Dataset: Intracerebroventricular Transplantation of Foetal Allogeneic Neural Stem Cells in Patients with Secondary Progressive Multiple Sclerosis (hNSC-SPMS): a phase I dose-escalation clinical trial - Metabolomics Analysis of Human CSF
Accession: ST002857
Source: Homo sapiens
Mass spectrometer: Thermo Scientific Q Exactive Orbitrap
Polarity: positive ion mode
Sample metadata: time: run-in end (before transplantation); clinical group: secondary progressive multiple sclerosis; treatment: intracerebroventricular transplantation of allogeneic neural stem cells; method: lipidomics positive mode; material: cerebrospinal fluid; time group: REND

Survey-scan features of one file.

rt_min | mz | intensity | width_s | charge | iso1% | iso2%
1.21 | 253.0159 | 1.8e5 | 7 | - | - | -
1.21 | 170.0341 | 1.6e5 | 6 | - | - | -
1.21 | 303.0546 | 1.6e5 | 7 | - | - | -
1.21 | 193.0501 | 1.6e5 | 5 | - | - | -
1.21 | 417.1238 | 1.6e5 | 7 | - | - | -
1.21 | 288.0783 | 1.5e5 | 7 | - | - | -
1.21 | 177.1257 | 1.4e5 | 7 | - | - | -
1.21 | 251.0031 | 1.4e5 | 7 | - | - | -
1.21 | 133.0133 | 1.4e5 | 5 | - | - | -
1.21 | 254.0139 | 1.4e5 | 6 | - | - | -
1.21 | 153.0208 | 1.3e5 | 6 | - | - | -
1.21 | 308.0253 | 1.3e5 | 7 | - | - | -
1.21 | 171.0314 | 1.2e5 | 6 | - | - | -
1.21 | 271.0653 | 9.9e4 | 7 | - | - | -
1.21 | 433.0622 | 9.7e4 | 6 | - | - | -
1.21 | 449.0498 | 9.3e4 | 9 | - | - | -
1.21 | 268.0885 | 9.0e4 | 9 | - | - | -
1.21 | 290.0580 | 8.6e4 | 10 | - | - | -
1.21 | 345.0671 | 8.4e4 | 6 | - | - | -
1.21 | 345.1023 | 7.9e4 | 6 | - | - | -
1.21 | 134.6397 | 7.9e4 | 6 | - | - | -
1.21 | 247.0117 | 7.2e4 | 7 | - | - | -
1.21 | 396.0696 | 6.2e4 | 7 | - | - | -
1.21 | 178.4756 | 6.0e4 | 5 | - | - | -
1.21 | 596.2022 | 6.0e4 | 59 | - | - | -
1.21 | 176.9847 | 5.8e4 | 6 | - | - | -
1.21 | 374.0797 | 5.6e4 | 9 | - | - | -
1.21 | 286.0090 | 5.5e4 | 9 | - | - | -
1.21 | 291.0556 | 5.2e4 | 9 | - | - | -
1.21 | 173.1285 | 4.9e4 | 64 | - | - | -
1.21 | 268.0664 | 4.8e4 | 5 | - | - | -
1.21 | 327.1469 | 4.3e4 | 7 | - | - | -
1.21 | 273.0273 | 4.1e4 | 5 | - | - | -
1.21 | 273.0446 | 4.0e4 | 5 | - | - | -
1.23 | 435.0546 | 2.6e5 | 5 | - | - | -
1.23 | 140.0018 | 2.0e5 | 98 | - | - | -
1.23 | 361.0072 | 1.4e5 | 5 | - | - | -
1.23 | 473.0811 | 1.2e5 | 4 | - | - | -
1.23 | 298.2741 | 1.1e5 | 9 | - | - | -
1.23 | 320.2558 | 9.6e4 | 14 | - | - | -
1.23 | 356.3269 | 8.2e4 | 7 | - | - | -
1.23 | 489.0579 | 6.4e4 | 6 | - | - | -
1.23 | 184.0454 | 5.9e4 | 70 | - | - | -
1.23 | 288.2529 | 5.8e4 | 13 | - | - | -
1.23 | 344.0881 | 4.7e4 | 6 | - | - | -
1.23 | 330.1270 | 4.5e4 | 11 | - | - | -
1.23 | 461.2890 | 4.5e4 | 28 | - | - | -
1.23 | 333.0847 | 4.2e4 | 7 | - | - | -
1.23 | 364.2842 | 3.5e4 | 9 | - | - | -
1.23 | 371.3154 | 3.4e4 | 27 | - | - | -
1.23 | 182.0317 | 2.8e4 | 50 | - | - | -
1.25 | 186.0793 | 2.3e5 | 98 | - | - | -
1.25 | 373.2944 | 2.2e5 | 8 | 1 | 25 | -
1.25 | 390.3208 | 1.3e5 | 10 | - | - | -
1.25 | 411.2501 | 1.1e5 | 8 | - | - | -
1.25 | 397.2924 | 9.5e4 | 13 | - | - | -
1.25 | 265.2522 | 9.0e4 | 13 | - | - | -
1.25 | 382.0439 | 8.4e4 | 5 | - | - | -
1.25 | 431.3475 | 7.5e4 | 10 | - | - | -
1.25 | 304.2998 | 4.9e4 | 14 | - | - | -
1.25 | 281.2473 | 4.2e4 | 21 | - | - | -
1.25 | 241.2160 | 3.6e4 | 55 | - | - | -
1.25 | 290.2687 | 3.5e4 | 33 | - | - | -
1.25 | 282.0135 | 3.1e4 | 31 | - | - | -
1.27 | 186.0857 | 3.0e4 | 55 | - | - | -
1.27 | 347.1213 | 2.8e4 | 15 | - | - | -
1.30 | 269.2472 | 5.7e4 | 29 | - | - | -
1.30 | 288.9919 | 4.0e4 | 11 | - | - | -
1.30 | 597.2004 | 3.3e4 | 15 | - | - | -
1.30 | 286.9965 | 3.0e4 | 9 | - | - | -
1.30 | 327.0947 | 2.9e4 | 14 | - | - | -
1.30 | 202.0559 | 2.9e4 | 10 | - | - | -
1.30 | 144.0324 | 2.2e4 | 10 | - | - | -
1.32 | 241.0858 | 1.7e5 | 84 | - | - | -
1.32 | 249.1846 | 5.1e4 | 9 | - | - | -
1.32 | 330.0087 | 3.4e4 | 14 | - | - | -
1.32 | 413.2658 | 3.3e4 | 16 | - | - | -
1.32 | 239.1488 | 3.1e4 | 62 | - | - | -
1.32 | 467.2618 | 3.0e4 | 15 | - | - | -
1.32 | 286.0783 | 3.0e4 | 11 | - | - | -
1.32 | 281.9517 | 2.4e4 | 9 | - | - | -
1.34 | 185.0821 | 1.7e5 | 63 | - | - | -
1.34 | 335.1251 | 7.1e4 | 13 | - | - | -
1.34 | 313.1433 | 5.8e4 | 25 | - | - | -
1.34 | 201.0628 | 3.9e4 | 59 | - | - | -
1.34 | 346.1257 | 2.8e4 | 14 | - | - | -
1.34 | 204.9932 | 2.8e4 | 10 | - | - | -
1.34 | 331.0040 | 2.8e4 | 8 | - | - | -
1.34 | 198.9889 | 2.7e4 | 10 | - | - | -
1.36 | 486.0944 | 9.0e4 | 8 | - | - | -
1.36 | 368.3157 | 5.1e4 | 25 | - | - | -
1.36 | 230.2476 | 4.1e4 | 24 | - | - | -
1.36 | 264.1716 | 3.8e4 | 15 | - | - | -
1.36 | 128.1071 | 3.6e4 | 65 | - | - | -
1.36 | 187.1440 | 2.8e4 | 14 | - | - | -
1.36 | 521.1833 | 2.2e4 | 8 | - | - | -
1.38 | 296.2584 | 1.8e5 | 15 | 1 | 20 | -
1.38 | 496.3394 | 1.8e5 | 6 | - | - | -
1.38 | 200.2008 | 6.5e4 | 8 | - | - | -
1.38 | 426.3685 | 5.5e4 | 16 | - | - | -
